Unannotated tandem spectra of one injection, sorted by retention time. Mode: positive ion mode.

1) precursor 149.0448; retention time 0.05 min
91.0579 / 100
93.0371 / 50
149.0442 / 45
73.0473 / 36
121.0286 / 35
115.9700 / 29
75.0266 / 20
116.9673 / 14
65.0392 / 13
121.0385 / 11
127.0926 / 8
136.9814 / 7

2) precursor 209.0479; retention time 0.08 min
203.9381 / 100
185.9273 / 19
57.0781 / 11

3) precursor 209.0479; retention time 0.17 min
203.9382 / 100
209.0475 / 30
185.9275 / 26
143.9653 / 20
86.9381 / 13

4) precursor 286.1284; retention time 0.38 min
110.0603 / 100
286.1312 / 65
97.0286 / 23
254.1016 / 19
160.0763 / 16
127.0390 / 11
124.0395 / 11
268.1181 / 7
109.0282 / 7
224.2356 / 7
69.0340 / 6
71.0499 / 5
81.0342 / 5

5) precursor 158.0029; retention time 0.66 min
125.0026 / 100
97.0080 / 33
106.9922 / 23
78.9976 / 10
72.0813 / 5
113.0599 / 4
148.0187 / 3

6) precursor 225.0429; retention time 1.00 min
225.0426 / 100
86.0969 / 23
84.0451 / 11
179.0710 / 9
161.0590 / 9
179.1179 / 8
137.0238 / 7
206.9763 / 7
207.0642 / 6
141.9866 / 5
149.8801 / 5
78.0232 / 5
112.0513 / 5

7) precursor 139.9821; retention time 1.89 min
116.9662 / 100
139.9821 / 49
80.9456 / 23
98.9560 / 6
112.0756 / 4
94.0651 / 3
69.0704 / 3
95.0495 / 3
74.0972 / 2

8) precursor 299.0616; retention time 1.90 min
299.0613 / 100
267.1125 / 84
223.0863 / 22
283.0300 / 17
249.1016 / 10
285.0272 / 9
155.0698 / 7
281.0509 / 7
188.0500 / 5
294.3649 / 5
259.7774 / 5
91.9701 / 4

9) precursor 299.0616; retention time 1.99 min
267.1127 / 100
299.0614 / 41
223.0864 / 28
249.1020 / 12
211.0868 / 11
283.0314 / 7
185.0708 / 5
285.0289 / 4
266.9980 / 3
169.0762 / 3
91.0575 / 3
267.1380 / 2

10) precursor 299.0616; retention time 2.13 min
267.1125 / 100
223.0864 / 29
299.0615 / 14
249.1024 / 9
211.0869 / 7
185.0710 / 4
283.0300 / 3

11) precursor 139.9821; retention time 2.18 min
116.9661 / 100
139.9820 / 55
80.9456 / 21
74.0970 / 6
98.9563 / 6
94.0658 / 5
111.9151 / 2
57.8900 / 2

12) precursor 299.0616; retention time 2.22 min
267.1125 / 100
223.0865 / 31
299.0616 / 22
249.1027 / 11
211.0868 / 9
283.0292 / 5
185.0697 / 5
285.0258 / 2

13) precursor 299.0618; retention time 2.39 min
267.1127 / 100
223.0865 / 25
299.0605 / 21
249.1019 / 10
211.0863 / 9
281.0913 / 7
185.0705 / 3
283.0294 / 3
207.0910 / 3
271.1063 / 3
285.0289 / 3

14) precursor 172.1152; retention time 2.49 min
93.0370 / 100
121.0680 / 89
75.0266 / 41
149.0992 / 20
79.0215 / 15
61.0111 / 9
107.0526 / 7
89.0713 / 4
139.0779 / 4
72.0448 / 4
172.1140 / 4
95.0162 / 4
144.0823 / 3
62.9902 / 3
103.0576 / 3
148.9766 / 3
111.0473 / 3
116.0523 / 3

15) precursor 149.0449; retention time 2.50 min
91.0583 / 100
149.0447 / 69
93.0375 / 65
73.0474 / 54
121.0285 / 43
121.0651 / 35
75.0267 / 31

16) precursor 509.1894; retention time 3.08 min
270.0735 / 100
218.1305 / 21
262.1041 / 11
244.0936 / 6
303.3370 / 4
482.9503 / 3
435.4068 / 3
452.0809 / 3
219.7745 / 3
288.9091 / 2

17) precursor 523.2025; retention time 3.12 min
284.0871 / 100
62.9823 / 85
208.0080 / 33
222.8625 / 11
258.0586 / 8
222.8421 / 7
274.0545 / 7
253.2023 / 6

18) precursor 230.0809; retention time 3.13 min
156.0807 / 100
184.0756 / 59
212.0704 / 28
129.0698 / 11
230.0814 / 4

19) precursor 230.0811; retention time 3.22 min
156.0807 / 100
184.0756 / 56
212.0705 / 32
129.0699 / 10
230.0809 / 4

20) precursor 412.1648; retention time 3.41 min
412.1650 / 100
218.9062 / 31
260.1185 / 25
368.1781 / 22
70.0658 / 18
259.1105 / 18
366.1594 / 18
247.1105 / 12
261.1263 / 11
248.1191 / 9
234.1180 / 6
287.1050 / 6
231.0554 / 6
326.1214 / 5
302.2751 / 5
106.1288 / 5
216.1066 / 5

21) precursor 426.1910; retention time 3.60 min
314.1748 / 100
199.0994 / 58
268.1693 / 45
218.8659 / 40
336.1217 / 24
170.0960 / 23
312.1591 / 19
200.1057 / 13
212.1059 / 12
290.1153 / 12
184.1115 / 10
198.0908 / 8
182.0975 / 8
226.1206 / 7
296.1634 / 7
181.0878 / 6
171.1038 / 6
210.0917 / 6

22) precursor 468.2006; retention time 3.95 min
468.2060 / 100
218.9100 / 31
371.1560 / 21
258.0727 / 16
348.1588 / 12
138.0524 / 11
212.0682 / 10
111.0441 / 9
275.0925 / 8
189.1511 / 7
127.0378 / 7
255.0526 / 6
459.7932 / 6
260.1066 / 6

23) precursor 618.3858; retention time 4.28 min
70.0657 / 100
263.1388 / 66
74.0970 / 23
72.0814 / 19
57.0705 / 3
263.1714 / 2

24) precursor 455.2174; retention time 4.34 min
74.0970 / 100
109.0288 / 14
57.0706 / 11
219.2803 / 8
219.2542 / 6
290.1173 / 5
226.0863 / 4
206.1547 / 3
373.7174 / 3
361.0519 / 3
313.2405 / 3
406.0149 / 2
117.8384 / 2
308.1132 / 2

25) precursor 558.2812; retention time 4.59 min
70.0658 / 100
229.1552 / 39
218.8373 / 21
251.8698 / 4
353.9973 / 3
116.0198 / 3

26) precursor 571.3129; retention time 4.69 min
70.0657 / 100
263.1389 / 50
182.1179 / 37
222.1945 / 12
114.0552 / 10
210.1133 / 6
130.8284 / 4

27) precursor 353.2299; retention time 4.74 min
353.2296 / 100
335.2177 / 15
220.0118 / 8
220.0312 / 8
94.0830 / 4
74.0853 / 4

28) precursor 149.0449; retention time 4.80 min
91.0578 / 100
73.0473 / 57
121.0284 / 55
93.0370 / 52
149.0450 / 48
65.0392 / 36
75.0266 / 28
107.0851 / 20
121.0386 / 18
93.0703 / 14
93.9541 / 12

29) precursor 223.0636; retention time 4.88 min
223.0631 / 100
91.0578 / 76
95.0859 / 48
81.0704 / 44
149.1151 / 42
73.0474 / 41
185.0704 / 34
57.0704 / 25
110.0600 / 22

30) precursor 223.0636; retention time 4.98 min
223.0631 / 100
91.0581 / 57
93.0546 / 43
209.0104 / 30
92.0043 / 28
63.9221 / 26
90.0979 / 26

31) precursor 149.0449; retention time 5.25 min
91.0579 / 100
121.0290 / 57
149.0439 / 55
93.0374 / 53
73.0474 / 39
65.0392 / 24
75.0265 / 15
121.0379 / 13

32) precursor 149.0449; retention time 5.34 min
91.0579 / 100
121.0288 / 62
149.0451 / 51
93.0367 / 46
73.0473 / 39
75.0266 / 26
109.8636 / 15

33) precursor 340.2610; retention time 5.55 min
74.0971 / 100
98.9845 / 48
221.0120 / 15
57.0706 / 14
155.0473 / 4
67.9523 / 4

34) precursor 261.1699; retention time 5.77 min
197.0659 / 100
169.0347 / 92
225.0971 / 91
171.0139 / 70
251.1492 / 63
223.1180 / 51
199.0452 / 50
253.1284 / 36
195.0867 / 28
227.0765 / 27
209.1023 / 23
237.1336 / 22
155.0190 / 21
183.0504 / 18
167.0554 / 18
181.0710 / 15
151.0241 / 14
179.0554 / 10

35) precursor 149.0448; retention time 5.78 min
91.0578 / 100
121.0284 / 77
149.0447 / 49
93.0367 / 43
73.0473 / 42
75.0268 / 27
65.0392 / 23
121.0390 / 19
93.0703 / 17

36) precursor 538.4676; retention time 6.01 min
74.0970 / 100
218.2573 / 34
57.0705 / 11
95.8538 / 5

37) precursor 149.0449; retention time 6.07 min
121.0289 / 100
91.0578 / 89
149.0442 / 44
73.0471 / 35
65.0392 / 24
121.0379 / 24

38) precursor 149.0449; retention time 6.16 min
91.0578 / 100
121.0285 / 88
149.0446 / 56
93.0371 / 50
73.0475 / 39
65.0391 / 30

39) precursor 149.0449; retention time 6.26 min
121.0289 / 100
149.0457 / 72
91.0578 / 63
93.0371 / 58

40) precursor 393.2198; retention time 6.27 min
329.1773 / 100
347.1878 / 58
309.1516 / 36
327.1607 / 32
307.1358 / 28
311.1683 / 13
325.1441 / 11
352.1920 / 10
367.8616 / 6

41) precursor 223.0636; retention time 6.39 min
218.1090 / 100
223.0631 / 36
146.0847 / 14
100.0113 / 14
89.0935 / 13

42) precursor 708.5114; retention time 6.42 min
495.2657 / 100
439.2027 / 65
551.3289 / 62
383.1402 / 40
607.3907 / 38
327.0774 / 21
57.0706 / 16
663.4470 / 7
55.0285 / 5
303.3167 / 3
495.1822 / 3
303.3485 / 3
168.0749 / 2
490.5053 / 2

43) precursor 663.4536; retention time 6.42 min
495.2654 / 100
439.2030 / 71
383.1404 / 56
327.0778 / 38
551.3279 / 31
57.0706 / 26
607.3915 / 8
251.0464 / 4
55.0281 / 4
303.3335 / 3
307.1090 / 3
327.0354 / 3
383.0844 / 2

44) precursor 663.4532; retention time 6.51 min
495.2657 / 100
439.2029 / 63
383.1404 / 58
327.0778 / 54
551.3282 / 39
57.0706 / 28
607.3917 / 11
251.0469 / 5
147.1171 / 3
55.0276 / 3

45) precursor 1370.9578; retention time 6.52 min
495.2652 / 100
439.2028 / 57
607.3917 / 52
551.3273 / 49
663.4501 / 38
383.1419 / 21
218.8735 / 16
327.0771 / 8
218.8990 / 6
580.4150 / 4
102.0598 / 4
264.9512 / 3

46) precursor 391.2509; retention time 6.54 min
313.0947 / 100
297.0999 / 98
391.2505 / 88
323.1524 / 76
281.1057 / 73
339.1468 / 70
253.0742 / 61
285.0639 / 61
255.0530 / 60
269.0690 / 56
227.0219 / 39
257.0323 / 32
243.0173 / 30
214.9854 / 29
295.1203 / 28
239.0588 / 25
225.0424 / 25
229.0008 / 24

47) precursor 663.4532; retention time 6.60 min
495.2657 / 100
439.2031 / 66
383.1400 / 56
551.3278 / 45
327.0772 / 43
57.0705 / 30
607.3911 / 10
251.0470 / 4
55.0283 / 4
439.1354 / 4
303.3454 / 4
327.0356 / 4
495.1825 / 4
101.0355 / 2

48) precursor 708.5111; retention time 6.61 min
495.2654 / 100
439.2030 / 61
551.3279 / 58
383.1402 / 42
607.3917 / 34
327.0780 / 20
57.0705 / 15
663.4515 / 10
224.2705 / 4
55.0282 / 4
251.0449 / 2
55.0309 / 2

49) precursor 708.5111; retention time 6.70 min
495.2669 / 100
551.3280 / 70
439.2042 / 62
383.1398 / 43
607.3883 / 42
327.0775 / 21
57.0704 / 17
663.4482 / 14
303.3287 / 10
495.1953 / 7
542.3138 / 6
427.9696 / 6
516.1102 / 6
103.9928 / 6
101.1274 / 6
627.9212 / 6

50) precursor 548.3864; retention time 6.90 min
74.0971 / 100
217.8604 / 13
57.0706 / 10
217.8241 / 8
184.7760 / 5
113.8630 / 5

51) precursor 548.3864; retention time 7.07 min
74.0970 / 100
57.0705 / 11
303.3233 / 7
432.7067 / 4
145.1465 / 4
358.6712 / 4
176.9684 / 3
51.0493 / 3

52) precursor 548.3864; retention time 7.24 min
74.0970 / 100
217.8642 / 21
217.8236 / 18
57.0705 / 9
224.2639 / 7
71.9092 / 6
72.0957 / 5

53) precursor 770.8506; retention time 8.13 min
226.9514 / 100
90.9771 / 54
158.9641 / 47
362.9258 / 14
294.9380 / 4
430.9114 / 3
303.3082 / 3
303.3451 / 3
226.9893 / 2
226.9140 / 2

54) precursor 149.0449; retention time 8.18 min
91.0577 / 100
121.0284 / 56
149.0448 / 53
73.0473 / 47
93.0370 / 28
65.0393 / 25
73.9028 / 23

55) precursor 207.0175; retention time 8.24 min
115.9643 / 100
133.9747 / 55
184.0014 / 12
116.9723 / 10
156.9909 / 5
165.1132 / 4
165.9911 / 3
124.0870 / 3
142.9749 / 2

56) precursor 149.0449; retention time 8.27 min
91.0580 / 100
73.0474 / 54
93.0369 / 53
121.0284 / 48
149.0451 / 40
75.0266 / 35
113.9629 / 14

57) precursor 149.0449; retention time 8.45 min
91.0579 / 100
121.0288 / 61
149.0443 / 56
93.0369 / 45
73.0473 / 36
131.9742 / 22
72.9376 / 20
75.0266 / 20
107.9069 / 18
113.9640 / 16
111.9690 / 15
115.9698 / 15
65.0392 / 13
79.9496 / 13
143.9272 / 13
90.9476 / 11

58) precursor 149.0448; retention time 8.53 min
91.0580 / 100
149.0441 / 66
121.0286 / 57
115.9702 / 47
73.0474 / 47
93.0370 / 46
131.9738 / 31
75.0271 / 30
143.9272 / 28
107.9059 / 26
72.9378 / 22
113.9634 / 18
59.0329 / 14
129.9787 / 13

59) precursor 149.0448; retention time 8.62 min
91.0579 / 100
149.0445 / 65
73.0473 / 63
93.0367 / 57
115.9698 / 55
121.0283 / 48
107.9059 / 37
75.0265 / 29
143.9272 / 23
125.9169 / 20
111.9683 / 16
113.9638 / 16
121.0383 / 13

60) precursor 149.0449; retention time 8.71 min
91.0578 / 100
93.0375 / 51
73.0472 / 45
115.9702 / 42
149.0451 / 40
121.0286 / 40
75.0266 / 34
107.9064 / 25
143.9276 / 20
116.9660 / 19
125.9176 / 13
79.9493 / 13
88.9837 / 9
65.0741 / 9

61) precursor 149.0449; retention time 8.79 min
91.0579 / 100
149.0452 / 65
121.0285 / 50
93.0369 / 47
115.9701 / 38
75.0267 / 37
73.0474 / 36
116.9662 / 29
107.9062 / 26
143.9276 / 22
65.0392 / 18
121.0393 / 15

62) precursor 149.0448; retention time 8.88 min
91.0580 / 100
149.0442 / 59
121.0287 / 52
73.0475 / 49
115.9701 / 45
93.0368 / 45
75.0267 / 32
107.9061 / 24
143.9266 / 24
116.9669 / 16
79.9493 / 15
138.9856 / 14
65.0390 / 13
108.1435 / 11
136.9129 / 10
132.8801 / 10

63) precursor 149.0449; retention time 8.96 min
91.0580 / 100
149.0447 / 61
93.0372 / 51
121.0286 / 48
73.0472 / 46
75.0268 / 30
115.9703 / 28
107.9060 / 22
116.9666 / 21
121.0393 / 18
65.0393 / 16
143.9264 / 13
79.9494 / 11
77.8790 / 11

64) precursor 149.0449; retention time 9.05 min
91.0580 / 100
149.0445 / 51
73.0475 / 49
93.0368 / 47
121.0285 / 43
115.9703 / 34
75.0266 / 25
107.9063 / 22
143.9269 / 20
65.0392 / 15
116.9663 / 15
138.9865 / 15
121.0653 / 13
133.0142 / 12
125.9170 / 12
79.9493 / 11
121.0383 / 11
71.9231 / 9

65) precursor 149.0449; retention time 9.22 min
91.0579 / 100
93.0371 / 53
149.0444 / 50
121.0288 / 46
73.0472 / 43
75.0267 / 24
115.9703 / 19
107.9058 / 14
65.0392 / 14
138.9858 / 13
116.9662 / 10
121.0642 / 9

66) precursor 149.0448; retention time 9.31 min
91.0579 / 100
93.0373 / 53
149.0447 / 52
73.0473 / 40
121.0287 / 33
115.9702 / 24
75.0267 / 22
116.9667 / 20
107.9062 / 14
138.9860 / 12
133.0154 / 10
143.9284 / 10
143.9658 / 9

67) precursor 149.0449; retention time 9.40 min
91.0579 / 100
73.0473 / 61
149.0448 / 58
121.0291 / 56
93.0368 / 40
75.0270 / 29
115.9703 / 26
138.9864 / 21
143.9271 / 16
121.0379 / 14
131.0319 / 13
125.8690 / 10

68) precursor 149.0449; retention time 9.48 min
91.0579 / 100
149.0446 / 56
93.0371 / 47
73.0473 / 37
121.0285 / 27
75.0266 / 24
115.9699 / 21
65.0393 / 14
57.9848 / 10
107.9059 / 10
72.9027 / 9

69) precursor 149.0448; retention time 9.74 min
91.0579 / 100
149.0445 / 58
93.0373 / 52
73.0472 / 41
121.0294 / 41
115.9701 / 20
75.0267 / 20
65.0391 / 12
116.9652 / 10
79.9495 / 9

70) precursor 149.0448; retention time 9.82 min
91.0579 / 100
149.0448 / 56
93.0371 / 41
73.0474 / 38
121.0289 / 35
115.9701 / 22
75.0269 / 22
132.8457 / 7

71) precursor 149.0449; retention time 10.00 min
91.0580 / 100
73.0473 / 68
149.0445 / 63
93.0371 / 51
121.0284 / 47
75.0268 / 33
115.9700 / 29
79.9492 / 14
65.0392 / 13
121.0648 / 13
116.9663 / 12
117.0134 / 12
130.1642 / 11

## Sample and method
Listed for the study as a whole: Botrytis cinerea, Bacillus subtilis
Mass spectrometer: Q Exactive HF
This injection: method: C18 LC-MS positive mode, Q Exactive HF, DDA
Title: Botrytis-Bacillus - Interaction
Keywords: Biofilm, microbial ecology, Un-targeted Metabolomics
